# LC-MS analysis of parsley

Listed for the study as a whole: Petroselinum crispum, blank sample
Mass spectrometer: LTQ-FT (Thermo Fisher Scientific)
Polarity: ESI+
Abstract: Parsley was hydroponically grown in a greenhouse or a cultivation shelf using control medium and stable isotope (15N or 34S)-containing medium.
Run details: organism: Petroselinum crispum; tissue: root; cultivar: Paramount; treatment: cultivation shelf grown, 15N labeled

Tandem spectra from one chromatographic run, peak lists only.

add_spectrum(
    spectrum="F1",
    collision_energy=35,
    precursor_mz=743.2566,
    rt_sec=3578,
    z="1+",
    productMz=np.array([415.2335, 433.3217, 577.4528, 595.2490, 613.2284, 649.4046, 666.6843, 667.5024, 724.6273, 725.3344]),
    abundance=np.array([5, 18, 14, 100, 62, 5, 5, 13, 11, 79])
)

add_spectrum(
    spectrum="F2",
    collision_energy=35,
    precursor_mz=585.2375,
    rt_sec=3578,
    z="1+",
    productMz=np.array([309.0900, 327.0959, 437.2903, 438.3171, 455.2635, 456.3090, 509.2851, 541.3159, 567.2949, 568.4647]),
    abundance=np.array([29, 29, 100, 25, 29, 8, 15, 24, 37, 11])
)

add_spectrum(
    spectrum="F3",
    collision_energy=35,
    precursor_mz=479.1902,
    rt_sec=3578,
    productMz=np.array([231.2399, 375.1102, 432.9952, 435.2950, 442.5317, 443.2995, 460.7647, 461.4938, 469.3899, 470.4624]),
    abundance=np.array([100, 20, 15, 16, 15, 28, 92, 95, 16, 23])
)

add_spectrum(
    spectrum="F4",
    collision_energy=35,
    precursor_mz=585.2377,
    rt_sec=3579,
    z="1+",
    productMz=np.array([179.0598, 309.0956, 327.2083, 436.4510, 437.3269, 455.3468, 509.3544, 541.4664, 566.6406, 567.4285]),
    abundance=np.array([11, 41, 31, 17, 100, 27, 17, 21, 12, 39])
)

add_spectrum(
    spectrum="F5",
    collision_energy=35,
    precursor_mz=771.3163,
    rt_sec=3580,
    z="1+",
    productMz=np.array([349.1830, 475.4328, 479.3710, 604.9554, 605.5721, 622.8069, 623.4815, 641.3079, 709.5934, 753.5279]),
    abundance=np.array([17, 20, 15, 19, 75, 21, 59, 27, 14, 100])
)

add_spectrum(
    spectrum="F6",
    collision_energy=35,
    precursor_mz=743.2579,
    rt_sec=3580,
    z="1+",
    productMz=np.array([421.0259, 433.2936, 577.4531, 594.4515, 595.3183, 612.5947, 613.4227, 649.2304, 667.4575, 725.2261]),
    abundance=np.array([9, 16, 10, 8, 100, 8, 60, 7, 23, 95])
)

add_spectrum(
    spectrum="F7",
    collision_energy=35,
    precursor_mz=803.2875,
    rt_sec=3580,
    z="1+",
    productMz=np.array([579.4032, 597.4063, 654.4138, 655.3542, 671.7059, 672.4216, 673.3593, 727.3024, 784.3415, 785.4137]),
    abundance=np.array([17, 24, 31, 76, 13, 42, 100, 15, 23, 62])
)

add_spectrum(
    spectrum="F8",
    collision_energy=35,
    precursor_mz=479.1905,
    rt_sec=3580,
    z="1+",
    productMz=np.array([231.2201, 349.2379, 375.2024, 405.3857, 433.4866, 435.3646, 443.3266, 461.3188, 468.2807, 470.0106]),
    abundance=np.array([44, 15, 17, 13, 15, 14, 42, 100, 15, 22])
)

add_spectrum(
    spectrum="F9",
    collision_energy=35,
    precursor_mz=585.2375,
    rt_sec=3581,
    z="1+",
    productMz=np.array([291.1256, 309.1539, 327.2044, 436.4747, 437.3077, 455.1569, 509.3502, 541.3383, 566.6245, 567.3506]),
    abundance=np.array([12, 52, 45, 18, 100, 36, 19, 25, 14, 55])
)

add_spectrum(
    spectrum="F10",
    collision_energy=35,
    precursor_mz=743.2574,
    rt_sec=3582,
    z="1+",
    productMz=np.array([321.2081, 421.3744, 433.1818, 577.3682, 594.6181, 595.3472, 613.3283, 667.4808, 724.7047, 725.3926]),
    abundance=np.array([8, 5, 13, 13, 21, 100, 76, 23, 21, 62])
)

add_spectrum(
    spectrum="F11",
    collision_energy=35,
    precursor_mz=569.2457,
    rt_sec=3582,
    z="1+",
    productMz=np.array([261.2188, 403.4549, 421.3081, 438.4388, 439.2542, 475.3325, 493.2736, 507.1664, 550.8123, 551.4920]),
    abundance=np.array([14, 20, 93, 8, 23, 10, 13, 14, 37, 100])
)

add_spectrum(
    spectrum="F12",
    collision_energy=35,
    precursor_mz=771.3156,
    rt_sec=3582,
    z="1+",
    productMz=np.array([331.2507, 349.2893, 475.3616, 479.2991, 605.3657, 623.4595, 641.3948, 709.6483, 752.6978, 753.5508]),
    abundance=np.array([13, 21, 20, 29, 85, 87, 26, 15, 37, 100])
)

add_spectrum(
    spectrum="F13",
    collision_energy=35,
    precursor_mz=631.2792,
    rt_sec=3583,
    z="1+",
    productMz=np.array([469.1624, 567.1625, 581.2371, 598.3383, 599.4092, 612.3597, 613.3983]),
    abundance=np.array([3, 3, 2, 15, 100, 5, 8])
)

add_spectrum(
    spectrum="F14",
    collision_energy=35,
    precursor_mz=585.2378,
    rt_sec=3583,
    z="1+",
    productMz=np.array([275.1262, 309.1403, 327.1852, 436.4482, 437.3226, 455.2849, 509.4673, 541.3474, 566.4449, 567.4174]),
    abundance=np.array([21, 79, 49, 22, 100, 50, 26, 19, 23, 64])
)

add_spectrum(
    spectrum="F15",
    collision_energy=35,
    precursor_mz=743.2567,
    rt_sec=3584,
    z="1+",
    productMz=np.array([343.1916, 421.2707, 433.2604, 577.4005, 595.4166, 612.3700, 613.3974, 667.4619, 724.4848, 725.2975]),
    abundance=np.array([7, 7, 16, 10, 100, 12, 72, 24, 11, 72])
)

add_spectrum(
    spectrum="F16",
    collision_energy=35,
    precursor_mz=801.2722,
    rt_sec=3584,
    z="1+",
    productMz=np.array([577.3931, 595.3093, 652.3246, 653.3333, 670.4977, 671.4221, 725.4030, 756.5618, 757.5629, 783.4186]),
    abundance=np.array([13, 33, 8, 51, 33, 100, 17, 8, 16, 22])
)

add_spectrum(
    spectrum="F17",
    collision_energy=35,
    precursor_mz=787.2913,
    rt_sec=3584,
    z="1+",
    productMz=np.array([553.4495, 563.3465, 581.3652, 638.6490, 639.4485, 656.5175, 657.4063, 710.5537, 711.4293, 769.5349]),
    abundance=np.array([5, 17, 21, 22, 100, 24, 85, 6, 24, 9])
)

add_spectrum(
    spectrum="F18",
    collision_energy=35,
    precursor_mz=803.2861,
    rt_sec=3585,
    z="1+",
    productMz=np.array([579.3928, 596.4208, 597.4393, 654.6044, 655.4404, 672.3950, 673.3954, 727.4158, 784.4079, 785.5102]),
    abundance=np.array([17, 12, 18, 24, 70, 52, 100, 16, 19, 53])
)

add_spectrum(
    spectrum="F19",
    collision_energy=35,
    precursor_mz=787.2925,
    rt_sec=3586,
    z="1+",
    productMz=np.array([563.3344, 580.4244, 581.3584, 638.6014, 639.4578, 656.5077, 657.3945, 710.4968, 711.4127, 769.5118]),
    abundance=np.array([16, 5, 25, 24, 100, 29, 87, 9, 25, 10])
)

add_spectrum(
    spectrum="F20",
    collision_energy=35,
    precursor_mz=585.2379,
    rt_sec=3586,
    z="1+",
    productMz=np.array([275.2059, 301.2665, 309.2254, 327.1538, 437.1481, 454.8264, 455.4286, 509.3774, 541.3083, 567.3627]),
    abundance=np.array([20, 20, 71, 55, 100, 22, 38, 26, 19, 67])
)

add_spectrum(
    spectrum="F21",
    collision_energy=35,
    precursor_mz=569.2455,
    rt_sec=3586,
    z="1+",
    productMz=np.array([259.2647, 261.2592, 403.3405, 421.3830, 439.3041, 475.3240, 493.4078, 507.2913, 550.5170, 551.4213]),
    abundance=np.array([6, 8, 8, 51, 16, 9, 10, 8, 17, 100])
)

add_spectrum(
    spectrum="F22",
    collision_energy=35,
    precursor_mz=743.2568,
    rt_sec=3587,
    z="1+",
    productMz=np.array([343.2474, 433.3728, 509.3025, 577.3553, 595.2693, 612.2450, 613.3685, 649.4081, 667.5411, 725.3093]),
    abundance=np.array([13, 12, 10, 7, 100, 9, 88, 5, 21, 67])
)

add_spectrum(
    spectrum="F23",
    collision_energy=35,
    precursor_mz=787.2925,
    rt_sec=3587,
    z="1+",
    productMz=np.array([563.3125, 581.2914, 582.3633, 639.4228, 640.3974, 657.3442, 658.3495, 711.3553, 712.4142, 769.4241]),
    abundance=np.array([12, 24, 8, 100, 29, 95, 26, 23, 8, 8])
)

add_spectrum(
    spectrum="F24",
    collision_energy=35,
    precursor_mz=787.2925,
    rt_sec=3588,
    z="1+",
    productMz=np.array([563.3308, 580.2459, 581.3622, 638.3775, 639.4398, 656.5074, 657.4018, 710.4365, 711.3831, 769.3870]),
    abundance=np.array([14, 4, 24, 17, 100, 25, 81, 5, 20, 7])
)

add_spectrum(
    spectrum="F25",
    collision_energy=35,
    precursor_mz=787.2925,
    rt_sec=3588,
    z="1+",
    productMz=np.array([563.2852, 581.2867, 582.3030, 639.4368, 640.4383, 657.3702, 658.3754, 711.3622, 712.4210, 769.4213]),
    abundance=np.array([14, 23, 9, 100, 36, 97, 30, 22, 9, 9])
)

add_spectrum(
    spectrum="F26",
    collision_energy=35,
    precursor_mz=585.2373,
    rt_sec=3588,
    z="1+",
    productMz=np.array([179.0687, 275.3234, 309.0142, 327.1711, 437.2780, 454.5320, 455.4243, 509.3182, 566.5829, 567.3577]),
    abundance=np.array([18, 21, 81, 72, 100, 16, 42, 24, 19, 61])
)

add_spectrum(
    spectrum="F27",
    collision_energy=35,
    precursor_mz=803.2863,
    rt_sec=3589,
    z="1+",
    productMz=np.array([579.3023, 596.4134, 597.3074, 654.5643, 655.4264, 672.4691, 673.4001, 727.3759, 784.5696, 785.5434]),
    abundance=np.array([11, 11, 20, 22, 62, 57, 100, 18, 22, 42])
)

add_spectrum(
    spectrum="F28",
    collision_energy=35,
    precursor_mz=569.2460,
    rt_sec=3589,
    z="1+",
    productMz=np.array([259.2903, 291.1799, 389.2699, 403.3782, 421.4001, 439.3016, 475.3116, 493.2505, 550.4205, 551.3060]),
    abundance=np.array([7, 7, 8, 7, 41, 17, 7, 13, 14, 100])
)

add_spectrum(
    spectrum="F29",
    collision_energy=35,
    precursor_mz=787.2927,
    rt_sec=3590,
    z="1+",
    productMz=np.array([563.3229, 580.2343, 581.2839, 638.4085, 639.4407, 656.5034, 657.3866, 710.5596, 711.4279, 769.4749]),
    abundance=np.array([14, 4, 24, 19, 100, 23, 78, 5, 22, 7])
)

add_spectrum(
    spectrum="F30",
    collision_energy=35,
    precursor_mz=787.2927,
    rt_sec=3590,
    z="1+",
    productMz=np.array([563.3582, 581.3605, 582.3385, 639.4516, 640.4260, 657.3700, 658.3802, 711.3708, 712.4384, 769.4122]),
    abundance=np.array([11, 25, 6, 100, 27, 97, 22, 23, 6, 8])
)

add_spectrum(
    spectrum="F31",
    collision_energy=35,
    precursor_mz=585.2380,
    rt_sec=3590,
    productMz=np.array([275.2964, 291.2452, 301.2480, 309.1957, 327.1944, 437.3659, 455.2988, 509.4395, 566.5117, 567.3240]),
    abundance=np.array([22, 16, 30, 100, 65, 90, 60, 26, 26, 89])
)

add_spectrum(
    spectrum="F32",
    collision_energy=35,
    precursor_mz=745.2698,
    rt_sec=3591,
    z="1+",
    productMz=np.array([579.3737, 596.5439, 597.3530, 613.5063, 614.3781, 615.3298, 668.4636, 709.4545, 726.3691, 727.4125]),
    abundance=np.array([5, 33, 91, 6, 25, 31, 5, 6, 30, 100])
)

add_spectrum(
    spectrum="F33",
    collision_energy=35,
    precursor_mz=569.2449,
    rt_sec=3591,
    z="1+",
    productMz=np.array([259.2522, 291.2383, 389.2478, 421.3279, 438.4793, 439.3223, 475.2275, 493.2846, 550.6328, 551.3727]),
    abundance=np.array([7, 7, 7, 40, 6, 14, 10, 10, 16, 100])
)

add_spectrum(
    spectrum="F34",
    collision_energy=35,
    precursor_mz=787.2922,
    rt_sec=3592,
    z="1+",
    productMz=np.array([553.4572, 563.3874, 580.5026, 581.3071, 638.6156, 639.4634, 656.3672, 657.4116, 711.4080, 769.5610]),
    abundance=np.array([6, 13, 5, 25, 23, 100, 18, 86, 21, 7])
)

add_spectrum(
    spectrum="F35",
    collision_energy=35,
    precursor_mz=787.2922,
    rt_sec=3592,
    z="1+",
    productMz=np.array([563.3513, 581.3003, 582.4455, 639.4179, 640.4236, 657.3497, 658.3309, 711.4058, 712.3803, 769.3923]),
    abundance=np.array([11, 23, 5, 100, 22, 100, 19, 24, 6, 9])
)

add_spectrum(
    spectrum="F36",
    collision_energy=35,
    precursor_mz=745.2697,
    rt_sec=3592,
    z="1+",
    productMz=np.array([579.3593, 595.6315, 596.5120, 597.3684, 613.3126, 614.3511, 615.4644, 668.3408, 726.4736, 727.4772]),
    abundance=np.array([5, 6, 37, 100, 5, 28, 35, 9, 40, 95])
)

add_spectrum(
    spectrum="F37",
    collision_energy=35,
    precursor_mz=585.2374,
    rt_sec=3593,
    productMz=np.array([275.2217, 301.2825, 309.1566, 327.1151, 436.3743, 437.2880, 455.3424, 509.3066, 566.3920, 567.3233]),
    abundance=np.array([27, 28, 86, 73, 24, 100, 76, 45, 26, 100])
)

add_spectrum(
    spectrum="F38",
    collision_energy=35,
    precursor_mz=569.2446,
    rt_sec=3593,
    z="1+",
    productMz=np.array([291.3152, 369.3641, 389.3008, 403.2439, 421.3255, 438.2518, 439.3577, 475.4822, 493.3813, 551.2427]),
    abundance=np.array([5, 6, 5, 5, 33, 6, 14, 7, 6, 100])
)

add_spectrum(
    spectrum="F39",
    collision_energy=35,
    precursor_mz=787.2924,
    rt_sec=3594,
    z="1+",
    productMz=np.array([563.3670, 580.5605, 581.3447, 638.4115, 639.4521, 656.5297, 657.4007, 710.5298, 711.4079, 769.4612]),
    abundance=np.array([15, 6, 23, 20, 100, 24, 80, 5, 21, 9])
)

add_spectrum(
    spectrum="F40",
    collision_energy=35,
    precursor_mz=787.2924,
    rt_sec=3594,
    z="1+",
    productMz=np.array([563.4041, 581.3547, 582.3315, 639.4156, 640.4150, 657.3366, 658.3788, 711.4193, 712.4465, 769.5016]),
    abundance=np.array([14, 26, 5, 98, 28, 100, 23, 24, 6, 11])
)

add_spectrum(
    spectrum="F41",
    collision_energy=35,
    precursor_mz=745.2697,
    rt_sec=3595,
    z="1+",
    productMz=np.array([273.1645, 453.2685, 596.4946, 597.3633, 613.5678, 614.3467, 615.3676, 668.4290, 726.4858, 727.4271]),
    abundance=np.array([4, 5, 36, 97, 6, 20, 31, 6, 30, 100])
)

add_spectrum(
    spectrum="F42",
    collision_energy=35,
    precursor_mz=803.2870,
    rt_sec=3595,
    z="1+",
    productMz=np.array([579.3081, 596.3770, 597.3170, 654.5786, 655.4072, 672.5092, 673.3916, 727.3779, 784.3937, 785.4459]),
    abundance=np.array([13, 10, 24, 18, 54, 42, 100, 15, 9, 25])
)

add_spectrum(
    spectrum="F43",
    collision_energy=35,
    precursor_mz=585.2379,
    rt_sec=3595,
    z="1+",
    productMz=np.array([275.2573, 301.2346, 309.1307, 327.1437, 437.2716, 454.4744, 455.3253, 509.3087, 566.4572, 567.3412]),
    abundance=np.array([23, 24, 78, 47, 100, 16, 94, 38, 20, 87])
)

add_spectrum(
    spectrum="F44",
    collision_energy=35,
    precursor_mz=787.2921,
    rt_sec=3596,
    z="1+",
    productMz=np.array([563.3591, 580.6818, 581.3378, 638.6334, 639.4489, 656.5207, 657.3760, 710.5837, 711.4647, 769.4285]),
    abundance=np.array([15, 5, 26, 30, 100, 23, 83, 7, 22, 12])
)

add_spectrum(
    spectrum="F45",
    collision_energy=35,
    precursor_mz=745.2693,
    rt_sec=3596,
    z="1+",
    productMz=np.array([273.1856, 579.4542, 595.4455, 596.4102, 597.3566, 614.3850, 615.3697, 668.3774, 726.3591, 727.4218]),
    abundance=np.array([4, 4, 4, 27, 100, 24, 33, 6, 30, 94])
)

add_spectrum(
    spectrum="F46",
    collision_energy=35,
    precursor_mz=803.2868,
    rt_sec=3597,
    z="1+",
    productMz=np.array([579.4128, 596.3472, 597.3221, 654.3820, 655.3808, 672.4666, 673.4097, 727.3455, 784.4173, 785.3597]),
    abundance=np.array([10, 6, 25, 14, 57, 43, 100, 14, 8, 22])
)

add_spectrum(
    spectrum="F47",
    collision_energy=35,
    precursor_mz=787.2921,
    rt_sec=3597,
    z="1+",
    productMz=np.array([563.4003, 581.3004, 582.4051, 639.4442, 640.4266, 657.3385, 658.3432, 711.3576, 712.4647, 769.4527]),
    abundance=np.array([11, 21, 6, 100, 22, 93, 21, 23, 6, 14])
)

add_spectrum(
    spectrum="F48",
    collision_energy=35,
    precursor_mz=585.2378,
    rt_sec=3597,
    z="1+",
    productMz=np.array([275.1161, 301.3179, 309.1251, 327.1382, 419.3196, 437.1775, 455.2972, 509.3525, 566.5748, 567.4287]),
    abundance=np.array([22, 18, 66, 44, 22, 100, 78, 44, 20, 80])
)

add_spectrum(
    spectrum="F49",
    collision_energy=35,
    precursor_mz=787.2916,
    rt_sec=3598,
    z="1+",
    productMz=np.array([553.4028, 563.4427, 581.2985, 638.3926, 639.4077, 656.5419, 657.3431, 711.3890, 768.5327, 769.4460]),
    abundance=np.array([5, 14, 25, 22, 100, 29, 78, 21, 5, 14])
)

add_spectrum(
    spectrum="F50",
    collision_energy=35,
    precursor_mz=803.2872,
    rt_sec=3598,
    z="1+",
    productMz=np.array([579.3422, 596.3279, 597.3333, 654.5015, 655.4274, 672.3062, 673.3823, 727.4444, 784.5817, 785.5382]),
    abundance=np.array([8, 6, 23, 11, 38, 33, 100, 12, 6, 12])
)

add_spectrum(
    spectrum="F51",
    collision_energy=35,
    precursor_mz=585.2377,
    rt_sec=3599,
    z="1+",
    productMz=np.array([275.2054, 291.2299, 309.1973, 327.2104, 419.2855, 437.3300, 455.2855, 509.3428, 566.7921, 567.5154]),
    abundance=np.array([24, 23, 72, 41, 23, 100, 83, 44, 37, 64])
)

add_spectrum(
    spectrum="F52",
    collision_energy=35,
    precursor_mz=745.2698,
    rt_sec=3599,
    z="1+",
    productMz=np.array([579.3632, 595.4378, 596.5141, 597.4542, 613.4595, 614.3727, 615.3707, 668.4490, 726.4081, 727.3671]),
    abundance=np.array([6, 5, 40, 93, 6, 31, 40, 8, 30, 100])
)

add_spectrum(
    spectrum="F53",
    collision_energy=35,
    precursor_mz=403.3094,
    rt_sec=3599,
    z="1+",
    productMz=np.array([175.0516, 177.0200, 189.1529, 273.2937, 301.2573, 343.3176]),
    abundance=np.array([11, 100, 8, 5, 8, 19])
)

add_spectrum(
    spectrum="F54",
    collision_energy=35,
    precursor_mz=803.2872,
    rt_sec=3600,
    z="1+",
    productMz=np.array([579.4434, 596.5419, 597.3253, 654.5563, 655.3757, 672.2719, 673.3433, 727.3858, 784.5820, 785.4088]),
    abundance=np.array([5, 5, 22, 9, 27, 25, 100, 10, 6, 10])
)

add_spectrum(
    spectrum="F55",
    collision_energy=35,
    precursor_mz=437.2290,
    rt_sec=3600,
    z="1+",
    productMz=np.array([217.1988, 263.2920, 291.2241, 297.1487, 301.2212, 307.3335, 319.1771, 335.2328, 401.3392, 419.2870]),
    abundance=np.array([7, 4, 31, 3, 4, 3, 33, 3, 3, 100])
)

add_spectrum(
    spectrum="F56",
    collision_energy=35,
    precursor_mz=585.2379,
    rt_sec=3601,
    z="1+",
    productMz=np.array([275.1907, 291.2457, 309.2312, 327.1122, 419.2108, 437.2302, 455.2297, 509.3210, 566.4911, 567.3073]),
    abundance=np.array([16, 16, 46, 26, 18, 100, 85, 39, 20, 68])
)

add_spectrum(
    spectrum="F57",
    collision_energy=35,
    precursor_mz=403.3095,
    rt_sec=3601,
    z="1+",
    productMz=np.array([175.0145, 177.0469, 189.1696, 191.1019, 301.3693, 343.3389]),
    abundance=np.array([12, 100, 8, 2, 9, 23])
)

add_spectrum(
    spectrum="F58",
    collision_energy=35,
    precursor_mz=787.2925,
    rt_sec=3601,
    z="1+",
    productMz=np.array([553.4041, 563.4415, 581.3229, 638.6048, 639.4457, 656.4708, 657.4139, 710.7618, 711.4283, 769.3972]),
    abundance=np.array([6, 16, 26, 31, 100, 26, 96, 7, 20, 22])
)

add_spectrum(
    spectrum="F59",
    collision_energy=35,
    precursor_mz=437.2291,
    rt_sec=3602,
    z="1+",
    productMz=np.array([217.1313, 263.2325, 273.2910, 291.1939, 297.2471, 301.3475, 307.2977, 319.1810, 335.3162, 419.2747]),
    abundance=np.array([6, 4, 3, 33, 3, 4, 3, 37, 3, 100])
)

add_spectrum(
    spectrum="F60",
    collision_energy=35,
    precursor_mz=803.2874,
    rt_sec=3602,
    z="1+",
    productMz=np.array([569.4168, 579.3732, 596.3289, 597.3168, 654.4985, 655.4131, 672.4025, 673.3548, 727.3681, 785.5294]),
    abundance=np.array([5, 4, 5, 24, 8, 22, 25, 100, 11, 8])
)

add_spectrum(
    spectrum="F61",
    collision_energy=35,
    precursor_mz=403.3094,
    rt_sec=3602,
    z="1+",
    productMz=np.array([149.0227, 175.0167, 177.0529, 189.0388, 191.2149, 301.2876, 343.2865]),
    abundance=np.array([2, 12, 100, 8, 2, 8, 24])
)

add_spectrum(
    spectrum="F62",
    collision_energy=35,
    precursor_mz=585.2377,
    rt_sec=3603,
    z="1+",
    productMz=np.array([275.1705, 291.2521, 309.2224, 327.1657, 351.1084, 419.4026, 437.2298, 455.2969, 509.3679, 567.4273]),
    abundance=np.array([14, 11, 30, 22, 10, 14, 100, 59, 27, 61])
)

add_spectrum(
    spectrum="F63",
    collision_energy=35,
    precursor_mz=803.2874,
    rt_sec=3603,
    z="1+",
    productMz=np.array([569.3764, 579.3127, 597.2986, 598.3042, 655.4001, 656.4697, 673.3464, 674.3602, 727.3300, 785.4339]),
    abundance=np.array([3, 5, 19, 5, 19, 5, 100, 23, 11, 9])
)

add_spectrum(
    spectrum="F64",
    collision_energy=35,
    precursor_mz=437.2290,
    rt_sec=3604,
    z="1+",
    productMz=np.array([217.2322, 263.3000, 273.2879, 290.6862, 291.2899, 297.2824, 301.3055, 319.1940, 335.3109, 419.3542]),
    abundance=np.array([7, 4, 2, 3, 30, 3, 6, 40, 4, 100])
)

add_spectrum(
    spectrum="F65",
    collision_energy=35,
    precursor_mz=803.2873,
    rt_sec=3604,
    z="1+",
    productMz=np.array([569.4510, 579.3829, 596.3538, 597.3259, 654.4787, 655.4268, 672.3820, 673.4016, 727.4151, 785.4954]),
    abundance=np.array([5, 4, 4, 24, 5, 19, 22, 100, 11, 9])
)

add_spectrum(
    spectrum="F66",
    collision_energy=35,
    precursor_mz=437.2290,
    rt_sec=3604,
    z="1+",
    productMz=np.array([217.1627, 263.1972, 291.2403, 292.3025, 297.2367, 301.2528, 319.2257, 320.2343, 419.3490, 420.3257]),
    abundance=np.array([7, 4, 34, 7, 4, 6, 48, 9, 100, 23])
)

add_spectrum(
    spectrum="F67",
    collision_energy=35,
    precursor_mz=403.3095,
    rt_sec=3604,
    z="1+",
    productMz=np.array([175.0150, 176.1328, 177.0706, 189.1358, 273.3060, 301.2435, 343.2782]),
    abundance=np.array([11, 3, 100, 8, 6, 7, 21])
)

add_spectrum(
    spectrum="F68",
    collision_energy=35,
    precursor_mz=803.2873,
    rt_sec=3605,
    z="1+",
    productMz=np.array([579.3344, 597.3621, 598.3352, 655.3568, 656.3837, 673.3690, 674.3604, 727.3553, 728.3984, 785.3715]),
    abundance=np.array([4, 19, 6, 17, 5, 100, 24, 10, 3, 8])
)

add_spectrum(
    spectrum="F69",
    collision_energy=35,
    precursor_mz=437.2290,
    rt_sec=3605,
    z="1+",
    productMz=np.array([189.1624, 217.1336, 263.3064, 273.2844, 291.2454, 301.3190, 319.1660, 335.3123, 401.3689, 419.2990]),
    abundance=np.array([4, 7, 4, 2, 32, 5, 41, 3, 3, 100])
)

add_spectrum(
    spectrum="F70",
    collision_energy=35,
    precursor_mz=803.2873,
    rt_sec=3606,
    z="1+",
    productMz=np.array([569.4208, 579.2630, 596.5657, 597.3655, 654.5748, 655.4124, 672.3853, 673.3918, 727.3858, 785.4337]),
    abundance=np.array([4, 4, 5, 20, 5, 16, 24, 100, 10, 9])
)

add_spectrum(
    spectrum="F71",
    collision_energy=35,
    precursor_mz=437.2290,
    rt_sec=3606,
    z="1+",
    productMz=np.array([217.1636, 263.2489, 291.2263, 292.2461, 297.1501, 301.2877, 319.2349, 320.3195, 419.3133, 420.3106]),
    abundance=np.array([9, 5, 38, 7, 4, 6, 49, 9, 100, 29])
)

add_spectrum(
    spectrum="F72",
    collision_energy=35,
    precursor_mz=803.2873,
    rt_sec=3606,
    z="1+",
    productMz=np.array([569.3760, 579.2896, 597.3153, 598.3541, 655.3668, 656.3819, 673.3810, 674.3439, 727.3539, 785.4111]),
    abundance=np.array([4, 3, 19, 5, 17, 4, 100, 19, 11, 8])
)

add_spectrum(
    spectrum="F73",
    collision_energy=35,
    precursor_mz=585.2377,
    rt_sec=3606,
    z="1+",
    productMz=np.array([191.0733, 275.2141, 309.2053, 327.2224, 351.3816, 437.3114, 455.3163, 509.4357, 566.5452, 567.3624]),
    abundance=np.array([5, 6, 12, 10, 5, 100, 31, 18, 6, 22])
)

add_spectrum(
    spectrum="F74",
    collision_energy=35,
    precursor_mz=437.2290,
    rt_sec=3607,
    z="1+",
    productMz=np.array([189.1238, 217.1850, 263.3266, 273.3195, 291.2080, 297.1432, 301.2958, 307.2122, 319.1805, 419.2954]),
    abundance=np.array([3, 7, 5, 3, 38, 3, 5, 4, 43, 100])
)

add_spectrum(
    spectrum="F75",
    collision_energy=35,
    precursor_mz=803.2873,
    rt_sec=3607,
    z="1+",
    productMz=np.array([569.4518, 579.3333, 596.5013, 597.3760, 654.4995, 655.4177, 672.5112, 673.3839, 727.4531, 785.4475]),
    abundance=np.array([5, 5, 6, 23, 5, 18, 33, 100, 9, 8])
)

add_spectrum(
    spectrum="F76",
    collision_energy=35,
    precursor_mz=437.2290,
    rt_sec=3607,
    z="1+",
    productMz=np.array([217.1824, 263.2546, 291.2427, 292.2234, 297.2255, 301.2913, 319.2078, 320.2179, 419.3569, 420.3529]),
    abundance=np.array([8, 6, 39, 13, 5, 7, 44, 14, 100, 34])
)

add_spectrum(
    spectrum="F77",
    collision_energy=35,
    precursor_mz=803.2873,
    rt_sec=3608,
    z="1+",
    productMz=np.array([569.3434, 579.3033, 597.3229, 598.3243, 655.4200, 656.4365, 673.3906, 674.3842, 727.3986, 785.4046]),
    abundance=np.array([3, 3, 17, 5, 16, 3, 100, 20, 11, 8])
)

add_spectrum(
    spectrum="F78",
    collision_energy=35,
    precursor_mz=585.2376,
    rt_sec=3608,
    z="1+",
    productMz=np.array([277.2420, 309.0879, 327.1891, 419.3489, 436.3527, 437.3392, 455.3606, 509.3373, 566.4866, 567.4417]),
    abundance=np.array([6, 9, 5, 4, 9, 100, 25, 17, 5, 12])
)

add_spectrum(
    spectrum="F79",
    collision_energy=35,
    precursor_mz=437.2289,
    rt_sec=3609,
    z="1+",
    productMz=np.array([189.2232, 217.2320, 263.2777, 291.3016, 297.1599, 301.2042, 307.1706, 319.1655, 335.1568, 419.2667]),
    abundance=np.array([3, 7, 4, 33, 3, 6, 3, 43, 3, 100])
)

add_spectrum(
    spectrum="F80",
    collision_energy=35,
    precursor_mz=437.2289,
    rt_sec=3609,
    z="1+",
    productMz=np.array([217.1966, 263.2636, 291.2492, 292.2974, 297.1488, 301.2895, 319.2324, 320.2217, 419.3275, 420.4105]),
    abundance=np.array([10, 6, 38, 10, 5, 7, 48, 12, 100, 37])
)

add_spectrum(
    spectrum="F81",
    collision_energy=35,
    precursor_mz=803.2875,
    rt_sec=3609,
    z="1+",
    productMz=np.array([569.3779, 579.2415, 596.4554, 597.3214, 654.5378, 655.4209, 672.5142, 673.4011, 727.3875, 785.3829]),
    abundance=np.array([5, 5, 6, 21, 5, 18, 32, 100, 10, 9])
)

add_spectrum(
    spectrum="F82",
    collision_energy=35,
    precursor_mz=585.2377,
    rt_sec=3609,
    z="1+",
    productMz=np.array([277.0883, 309.1253, 351.2230, 419.2973, 437.2148, 454.4951, 455.2486, 509.3204, 566.5192, 567.3782]),
    abundance=np.array([5, 5, 3, 3, 100, 4, 19, 12, 4, 10])
)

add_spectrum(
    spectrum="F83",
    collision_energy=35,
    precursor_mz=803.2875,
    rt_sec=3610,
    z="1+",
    productMz=np.array([569.3694, 579.3094, 597.3237, 598.3144, 655.3737, 656.3897, 673.3530, 674.3666, 727.3201, 785.3795]),
    abundance=np.array([3, 3, 18, 5, 14, 4, 100, 24, 9, 7])
)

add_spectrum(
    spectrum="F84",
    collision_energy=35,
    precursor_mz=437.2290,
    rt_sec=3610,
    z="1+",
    productMz=np.array([217.1585, 273.2830, 290.7079, 291.3387, 297.2005, 301.3259, 319.1768, 335.1869, 401.3154, 419.2780]),
    abundance=np.array([7, 3, 3, 29, 3, 6, 41, 3, 3, 100])
)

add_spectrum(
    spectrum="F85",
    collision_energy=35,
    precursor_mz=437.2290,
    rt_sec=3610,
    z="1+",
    productMz=np.array([217.0988, 263.1884, 291.2497, 292.3003, 297.2077, 301.2898, 319.1996, 320.3085, 419.3326, 420.3904]),
    abundance=np.array([9, 6, 41, 11, 6, 8, 57, 16, 100, 51])
)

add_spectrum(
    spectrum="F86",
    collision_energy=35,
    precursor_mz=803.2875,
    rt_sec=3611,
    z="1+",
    productMz=np.array([569.4645, 579.2513, 596.3437, 597.3392, 654.5023, 655.4189, 672.4836, 673.3962, 727.3878, 785.4376]),
    abundance=np.array([4, 4, 4, 23, 5, 17, 30, 100, 12, 6])
)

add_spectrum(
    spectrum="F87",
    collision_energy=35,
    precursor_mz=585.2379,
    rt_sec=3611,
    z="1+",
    productMz=np.array([277.2078, 309.2643, 351.0941, 419.2526, 436.4931, 437.3293, 454.2424, 455.2223, 509.3349, 567.3035]),
    abundance=np.array([5, 4, 4, 3, 12, 100, 2, 19, 12, 6])
)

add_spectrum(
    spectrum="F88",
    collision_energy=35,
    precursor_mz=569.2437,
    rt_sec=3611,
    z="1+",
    productMz=np.array([420.3678, 421.3878, 437.3830, 438.3113, 439.2737, 475.2353, 492.3182, 493.3182, 550.4511, 551.3014]),
    abundance=np.array([7, 17, 30, 88, 33, 4, 22, 9, 41, 100])
)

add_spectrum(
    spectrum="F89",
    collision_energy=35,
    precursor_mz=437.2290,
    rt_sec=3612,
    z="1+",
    productMz=np.array([189.1848, 217.1117, 263.2885, 291.1711, 297.1991, 301.3046, 307.3176, 319.2024, 335.2231, 419.3169]),
    abundance=np.array([3, 6, 4, 30, 3, 5, 3, 44, 4, 100])
)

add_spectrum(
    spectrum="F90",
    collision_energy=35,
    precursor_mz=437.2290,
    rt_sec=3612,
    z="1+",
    productMz=np.array([189.1396, 217.2001, 263.2088, 291.2336, 292.2620, 301.2540, 319.2204, 320.2340, 419.3618, 420.3659]),
    abundance=np.array([4, 9, 5, 37, 8, 5, 49, 9, 100, 22])
)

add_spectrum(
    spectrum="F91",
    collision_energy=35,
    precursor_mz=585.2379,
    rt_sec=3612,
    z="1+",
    productMz=np.array([277.1855, 309.2573, 327.2209, 351.3190, 437.2260, 454.4228, 455.3209, 509.3730, 567.3741]),
    abundance=np.array([5, 2, 2, 3, 100, 3, 13, 9, 6])
)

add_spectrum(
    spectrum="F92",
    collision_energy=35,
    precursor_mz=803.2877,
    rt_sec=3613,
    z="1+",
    productMz=np.array([569.3921, 596.4434, 597.3392, 654.3739, 655.4031, 672.3880, 673.3962, 726.4877, 727.4122, 785.4329]),
    abundance=np.array([5, 4, 22, 5, 17, 26, 100, 4, 11, 8])
)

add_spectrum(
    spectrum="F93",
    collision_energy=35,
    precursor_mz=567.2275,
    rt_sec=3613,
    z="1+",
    productMz=np.array([271.1119, 289.2362, 333.2754, 343.2104, 419.3554, 436.4287, 437.2860, 491.2735, 549.3395]),
    abundance=np.array([2, 6, 3, 5, 8, 9, 100, 22, 14])
)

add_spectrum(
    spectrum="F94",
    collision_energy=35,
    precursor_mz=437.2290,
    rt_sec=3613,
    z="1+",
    productMz=np.array([189.1142, 217.1320, 263.2056, 273.2384, 291.3455, 301.3194, 307.2780, 319.1935, 335.2524, 419.2956]),
    abundance=np.array([3, 6, 4, 3, 29, 4, 4, 45, 4, 100])
)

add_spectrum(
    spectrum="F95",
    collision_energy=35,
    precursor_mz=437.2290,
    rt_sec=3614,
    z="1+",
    productMz=np.array([217.1061, 263.2242, 291.2807, 292.3522, 301.3360, 319.1926, 320.2819, 335.2709, 419.2907, 420.3208]),
    abundance=np.array([8, 5, 39, 10, 8, 45, 13, 5, 100, 43])
)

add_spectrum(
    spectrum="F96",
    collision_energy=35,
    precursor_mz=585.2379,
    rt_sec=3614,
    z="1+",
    productMz=np.array([181.0944, 277.1388, 309.2574, 351.3260, 436.4438, 437.3464, 455.3036, 509.3452, 567.3500]),
    abundance=np.array([3, 5, 3, 4, 10, 100, 11, 10, 6])
)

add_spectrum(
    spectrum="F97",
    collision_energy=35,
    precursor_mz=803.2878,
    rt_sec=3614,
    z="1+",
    productMz=np.array([579.3519, 596.3187, 597.3660, 654.3660, 655.3657, 672.5223, 673.3795, 726.4993, 727.4838, 785.4526]),
    abundance=np.array([5, 5, 25, 5, 18, 38, 100, 4, 11, 9])
)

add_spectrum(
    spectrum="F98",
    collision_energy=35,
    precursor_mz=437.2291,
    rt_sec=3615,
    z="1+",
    productMz=np.array([189.2422, 217.2264, 273.3378, 291.2670, 297.1919, 307.2571, 319.2935, 335.3796, 419.2796]),
    abundance=np.array([4, 8, 4, 30, 5, 4, 44, 3, 100])
)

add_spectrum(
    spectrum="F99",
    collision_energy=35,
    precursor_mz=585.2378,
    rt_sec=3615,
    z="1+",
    productMz=np.array([277.1321, 351.2118, 437.2247, 454.3133, 455.2423, 509.3993, 567.3795]),
    abundance=np.array([4, 5, 100, 2, 13, 8, 4])
)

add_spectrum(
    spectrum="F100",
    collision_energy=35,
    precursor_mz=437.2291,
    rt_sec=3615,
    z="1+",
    productMz=np.array([217.1487, 291.2010, 292.3298, 297.1140, 301.2653, 319.1932, 320.2712, 335.1758, 419.3255, 420.4120]),
    abundance=np.array([9, 35, 9, 5, 7, 52, 10, 5, 100, 30])
)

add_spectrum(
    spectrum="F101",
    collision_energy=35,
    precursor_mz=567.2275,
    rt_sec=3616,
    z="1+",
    productMz=np.array([271.1693, 289.1683, 333.2968, 343.2582, 419.4137, 436.3884, 437.3004, 491.3564, 549.3578]),
    abundance=np.array([3, 6, 3, 6, 8, 12, 100, 21, 15])
)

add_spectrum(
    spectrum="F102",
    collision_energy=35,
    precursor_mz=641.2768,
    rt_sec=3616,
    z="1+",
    productMz=np.array([201.0522, 219.0870, 317.2416, 405.3550, 474.4949, 475.3333, 492.4658, 493.3470, 622.5327, 623.4061]),
    abundance=np.array([9, 11, 11, 18, 10, 78, 13, 87, 24, 100])
)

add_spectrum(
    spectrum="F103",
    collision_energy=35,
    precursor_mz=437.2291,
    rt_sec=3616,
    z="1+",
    productMz=np.array([189.1095, 217.2108, 263.3049, 291.2202, 297.0806, 301.3765, 307.2010, 319.1925, 335.2154, 419.3225]),
    abundance=np.array([4, 7, 4, 30, 3, 4, 3, 42, 3, 100])
)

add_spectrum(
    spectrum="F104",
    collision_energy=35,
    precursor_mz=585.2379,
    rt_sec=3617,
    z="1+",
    productMz=np.array([277.1881, 309.2056, 351.2902, 437.2018, 455.1508, 509.3781, 567.3126]),
    abundance=np.array([4, 2, 4, 100, 15, 10, 5])
)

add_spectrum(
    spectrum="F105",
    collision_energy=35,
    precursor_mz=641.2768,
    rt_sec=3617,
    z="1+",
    productMz=np.array([219.1911, 235.0936, 317.2654, 349.1849, 405.3411, 475.3386, 492.4620, 493.3485, 622.5227, 623.4280]),
    abundance=np.array([11, 9, 10, 10, 15, 79, 14, 78, 21, 100])
)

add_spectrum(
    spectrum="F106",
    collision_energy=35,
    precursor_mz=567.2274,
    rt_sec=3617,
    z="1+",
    productMz=np.array([257.1773, 271.1129, 289.2509, 333.2939, 343.3182, 419.3947, 436.4058, 437.3066, 491.3589, 549.3667]),
    abundance=np.array([2, 3, 6, 4, 6, 6, 9, 100, 22, 15])
)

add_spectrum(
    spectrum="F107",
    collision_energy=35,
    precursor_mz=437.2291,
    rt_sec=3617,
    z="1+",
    productMz=np.array([217.1454, 291.2487, 292.3006, 297.1817, 301.3174, 307.2583, 319.2302, 320.2582, 419.2915, 420.2973]),
    abundance=np.array([9, 36, 7, 5, 6, 5, 52, 9, 100, 28])
)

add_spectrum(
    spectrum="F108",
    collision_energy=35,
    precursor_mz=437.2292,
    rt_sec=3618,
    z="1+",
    productMz=np.array([189.1370, 217.2130, 289.1663, 290.7004, 291.3464, 301.3606, 307.2782, 319.1432, 335.1394, 419.2801]),
    abundance=np.array([4, 7, 3, 4, 26, 4, 3, 44, 4, 100])
)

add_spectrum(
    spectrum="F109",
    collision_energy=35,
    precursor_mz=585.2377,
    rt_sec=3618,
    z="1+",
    productMz=np.array([277.1962, 309.1113, 325.1634, 351.1964, 436.5006, 437.3210, 454.3019, 455.3112, 509.3702, 567.2995]),
    abundance=np.array([6, 3, 2, 4, 11, 100, 3, 14, 9, 5])
)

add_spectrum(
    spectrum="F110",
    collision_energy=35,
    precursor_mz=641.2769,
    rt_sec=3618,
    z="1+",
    productMz=np.array([201.1194, 219.1659, 317.2605, 349.2886, 405.3525, 475.3869, 492.4723, 493.3383, 622.5804, 623.3632]),
    abundance=np.array([10, 12, 11, 11, 15, 78, 14, 84, 24, 100])
)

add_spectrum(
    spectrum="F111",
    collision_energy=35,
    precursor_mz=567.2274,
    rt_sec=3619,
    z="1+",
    productMz=np.array([257.2157, 289.2445, 333.2415, 343.3167, 419.3016, 436.4589, 437.3414, 491.4135, 548.5710, 549.4720]),
    abundance=np.array([2, 6, 3, 5, 7, 13, 100, 24, 2, 13])
)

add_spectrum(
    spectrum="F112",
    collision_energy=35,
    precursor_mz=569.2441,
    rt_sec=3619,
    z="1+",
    productMz=np.array([420.3690, 421.3275, 437.4069, 438.3031, 439.2926, 491.5782, 492.3731, 493.3875, 550.3290, 551.2899]),
    abundance=np.array([9, 11, 35, 100, 34, 5, 25, 9, 32, 77])
)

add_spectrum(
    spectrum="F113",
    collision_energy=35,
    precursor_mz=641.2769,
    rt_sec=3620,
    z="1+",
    productMz=np.array([219.1484, 234.9949, 317.2148, 349.2778, 405.3582, 475.3636, 492.4756, 493.3320, 622.5576, 623.4020]),
    abundance=np.array([11, 11, 11, 10, 15, 82, 15, 84, 28, 100])
)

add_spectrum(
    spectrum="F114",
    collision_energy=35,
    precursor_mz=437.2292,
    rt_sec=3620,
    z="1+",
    productMz=np.array([189.1903, 217.1862, 273.2690, 291.2033, 297.2305, 301.2734, 307.1350, 319.1855, 418.7316, 419.3867]),
    abundance=np.array([3, 7, 4, 31, 3, 6, 5, 40, 10, 100])
)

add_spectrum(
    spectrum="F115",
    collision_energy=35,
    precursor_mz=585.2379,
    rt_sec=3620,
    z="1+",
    productMz=np.array([181.0230, 277.1202, 309.0307, 351.1750, 437.1981, 454.4006, 455.2992, 509.4532, 567.4513]),
    abundance=np.array([2, 5, 3, 4, 100, 4, 13, 9, 5])
)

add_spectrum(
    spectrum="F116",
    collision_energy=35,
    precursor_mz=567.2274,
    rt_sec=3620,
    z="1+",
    productMz=np.array([271.1369, 289.2393, 333.1257, 343.2131, 419.3453, 437.2196, 491.3256, 549.3997]),
    abundance=np.array([2, 6, 2, 4, 7, 100, 24, 12])
)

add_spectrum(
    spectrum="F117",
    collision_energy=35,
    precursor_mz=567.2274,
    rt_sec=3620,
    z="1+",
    productMz=np.array([344.2919, 420.3287, 421.3133, 437.2407, 438.2944, 439.3771, 492.2773, 493.3670, 550.3378, 551.2985]),
    abundance=np.array([4, 6, 12, 22, 100, 34, 31, 10, 29, 84])
)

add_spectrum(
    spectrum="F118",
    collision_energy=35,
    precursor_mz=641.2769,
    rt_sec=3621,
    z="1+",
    productMz=np.array([201.1450, 219.1049, 235.0410, 317.3315, 349.3411, 405.1658, 475.3680, 493.2017, 622.4131, 623.3863]),
    abundance=np.array([8, 10, 7, 8, 9, 18, 65, 86, 15, 100])
)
